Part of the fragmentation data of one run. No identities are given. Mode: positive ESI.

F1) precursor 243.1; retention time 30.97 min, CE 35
77.2 8
88.0 15
102.2 7
159.3 31
165.3 6
171.3 7
173.1 11
183.0 14
185.0 9
187.1 19
196.2 14
199.1 9
200.2 7
201.2 7
201.9 47
207.1 14
211.1 10
212.0 8
214.8 19
221.2 18
222.3 42
223.1 13
225.0 71
226.2 14
227.6 29
233.3 7
234.0 19
235.3 100

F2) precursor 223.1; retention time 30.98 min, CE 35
207.0 100
209.0 6

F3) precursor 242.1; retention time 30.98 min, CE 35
107.0 19
110.3 24
135.1 23
141.1 29
143.4 19
158.2 22
159.3 26
159.9 24
167.9 28
169.1 60
176.1 38
181.3 21
196.4 23
199.9 18
201.1 66
204.0 62
206.2 89
210.4 36
212.4 54
221.6 80
223.4 37
224.2 100
225.9 22
228.0 52
230.0 52
232.9 39
234.0 61
240.1 23

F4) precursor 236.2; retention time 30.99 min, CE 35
86.1 87
87.2 55
151.1 7
166.1 100
221.1 4

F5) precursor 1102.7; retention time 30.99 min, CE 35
339.3 3
340.4 5
391.2 3
485.3 25
486.3 19
487.4 7
504.3 6
505.2 3
598.5 6
607.3 7
608.3 7
632.3 4
633.3 3
647.4 30
648.4 25
665.3 84
666.3 100
746.4 5
834.5 5
875.6 3
891.8 9
892.6 6
893.4 8
971.5 9
989.6 6
1044.3 23
1084.5 47

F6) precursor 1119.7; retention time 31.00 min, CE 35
647.1 64
735.2 87
908.1 92
928.4 10
973.9 59
1044.7 100

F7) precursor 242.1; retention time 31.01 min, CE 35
84.9 8
88.4 17
107.3 8
110.0 7
113.2 8
114.1 11
140.0 8
147.7 14
155.5 8
156.9 48
163.4 7
167.1 11
168.4 11
170.3 7
182.5 7
185.1 22
201.0 100
204.0 64
206.1 56
211.5 13
213.9 44
218.9 13
221.4 47
224.2 72
226.3 7
227.6 7
229.4 23
232.3 7

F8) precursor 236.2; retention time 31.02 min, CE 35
86.1 96
87.2 56
151.1 8
166.1 100

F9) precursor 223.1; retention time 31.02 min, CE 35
207.1 100
209.0 7

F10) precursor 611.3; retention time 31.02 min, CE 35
195.1 12
196.2 7
236.2 6
237.1 4
365.3 6
366.2 10
367.3 4
368.2 6
369.1 12
370.1 4
397.3 40
398.2 83
399.3 28
435.4 5
436.2 7
437.2 13
438.3 6
448.2 40
449.2 100
450.2 31
578.2 29
579.3 12
592.5 5
593.3 10

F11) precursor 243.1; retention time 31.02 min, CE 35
71.5 6
77.1 8
88.0 19
97.4 12
144.0 20
154.5 6
159.1 11
165.4 12
169.3 7
172.1 11
182.8 21
185.1 12
187.1 54
199.1 22
200.1 11
201.1 21
202.1 14
213.2 10
220.6 6
222.6 20
224.5 7
225.1 100
227.5 22
228.5 18
233.5 9
235.2 98
236.0 20
242.7 15

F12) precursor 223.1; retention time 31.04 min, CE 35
207.0 100
209.0 7

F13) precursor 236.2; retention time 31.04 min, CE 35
86.1 93
87.1 51
151.1 9
166.1 100
221.2 3

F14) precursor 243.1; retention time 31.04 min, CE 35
88.2 15
95.2 8
102.2 7
111.2 7
131.1 6
133.4 8
147.4 8
171.0 6
172.3 15
173.4 7
187.2 18
196.1 7
198.8 8
199.8 19
200.5 15
201.3 20
202.1 35
207.2 15
213.2 8
219.3 9
223.7 9
224.6 13
225.5 36
227.1 11
228.3 6
233.6 14
234.2 14
235.3 100

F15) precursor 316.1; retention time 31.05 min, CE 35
175.4 11
177.2 19
186.4 13
190.4 11
213.2 22
217.2 17
243.1 11
246.3 13
252.3 10
255.4 12
260.1 31
261.1 77
269.8 99
272.8 49
274.2 45
274.9 42
279.1 20
287.6 30
288.5 71
293.1 71
295.1 32
297.0 27
298.2 100
300.1 24
301.2 49
306.7 21
307.6 21
308.3 13

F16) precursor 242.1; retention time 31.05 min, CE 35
81.3 5
85.2 4
86.0 4
102.4 5
116.3 6
121.0 7
135.2 5
141.0 8
158.3 16
162.2 10
167.1 7
171.2 11
176.0 14
182.1 9
186.2 14
187.2 27
198.0 11
199.0 12
200.4 12
201.1 100
204.0 23
206.1 16
213.8 8
221.8 39
223.2 46
224.3 68
230.3 15
232.8 33

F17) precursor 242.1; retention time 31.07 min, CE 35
88.2 30
97.4 9
100.3 7
116.1 31
135.2 14
140.2 7
157.1 24
168.0 10
169.1 13
170.1 8
177.0 24
184.2 9
185.2 15
201.0 100
204.0 19
206.0 25
210.9 8
211.9 7
213.3 23
219.2 24
221.3 80
223.3 7
224.3 37
227.2 10
228.8 11
232.9 60
234.0 15
241.8 21

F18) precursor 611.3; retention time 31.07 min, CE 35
195.1 14
196.1 8
236.2 5
237.2 3
365.3 7
366.2 14
368.3 7
369.2 13
397.2 47
398.2 92
399.3 17
436.2 10
437.1 13
448.3 43
449.3 100
450.4 20
561.4 3
578.2 32
579.3 9
592.4 4
593.3 5

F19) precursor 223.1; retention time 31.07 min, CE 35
207.0 100
209.0 8

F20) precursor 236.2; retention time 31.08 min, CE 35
86.1 89
87.1 48
151.2 8
166.2 100
221.2 3

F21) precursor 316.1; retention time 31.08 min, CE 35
146.1 14
219.2 26
226.7 16
227.3 13
241.2 28
245.1 14
247.3 17
250.1 33
256.3 25
257.3 24
260.3 23
261.0 52
268.2 15
269.9 26
272.3 23
273.0 62
274.7 100
280.0 33
286.0 17
288.2 41
293.5 31
296.3 21
297.5 92
298.3 20
300.5 31
301.3 12
302.1 37
308.6 32

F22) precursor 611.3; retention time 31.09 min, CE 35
174.3 3
195.1 12
196.1 6
236.2 6
237.2 3
365.2 6
366.2 11
367.2 4
368.3 5
369.2 7
397.2 44
398.2 97
399.2 20
436.1 7
437.2 14
448.2 45
449.2 100
450.3 19
578.3 30
579.3 10
593.1 6

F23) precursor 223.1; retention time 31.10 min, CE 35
207.0 100
209.1 7

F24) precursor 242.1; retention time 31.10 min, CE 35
84.0 5
85.0 6
102.3 15
130.2 6
143.2 5
156.9 13
166.0 7
167.1 5
175.9 6
177.1 5
196.3 6
197.3 12
198.3 7
199.3 24
200.8 100
204.1 5
205.3 12
206.1 26
210.2 14
214.1 14
220.4 5
221.3 38
223.6 22
224.4 37
227.5 6
230.2 5
232.6 13
242.1 10

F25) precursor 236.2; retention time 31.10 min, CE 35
86.1 94
87.1 46
151.1 9
166.1 100
221.0 4

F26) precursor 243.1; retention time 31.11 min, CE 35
77.0 6
109.1 8
116.1 10
123.1 13
130.0 13
131.1 14
135.3 8
169.2 20
172.0 14
173.0 13
187.1 8
196.4 14
197.0 12
199.3 11
200.1 6
201.1 29
202.1 7
205.8 16
207.1 24
212.3 12
215.0 18
222.1 50
222.7 38
225.2 79
226.4 9
229.6 17
234.0 31
235.5 100

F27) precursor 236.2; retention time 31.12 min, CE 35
86.2 89
87.2 52
151.1 7
166.2 100
221.2 4

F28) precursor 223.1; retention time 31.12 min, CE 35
207.1 100
209.0 7

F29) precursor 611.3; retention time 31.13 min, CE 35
195.1 16
196.1 7
236.2 6
237.2 4
365.2 7
366.3 14
367.2 4
368.3 6
369.2 10
397.4 51
398.3 98
399.3 17
435.2 4
436.3 8
437.2 13
438.2 4
448.2 44
449.2 100
450.3 20
578.2 38
579.2 8
592.4 4
593.2 6

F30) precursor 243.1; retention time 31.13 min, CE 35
102.3 6
119.0 4
129.2 4
131.2 14
133.1 5
148.8 6
157.0 5
159.0 3
164.1 7
173.0 23
180.6 3
181.6 13
186.3 4
197.0 12
199.0 6
202.1 9
204.9 4
207.1 19
211.1 11
215.1 12
219.8 3
220.8 6
222.5 29
225.2 100
233.6 18
234.8 23
235.5 17
237.1 5

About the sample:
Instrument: LTQ-FT (Thermo Fisher Scientific)
This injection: blank or medium control
Project: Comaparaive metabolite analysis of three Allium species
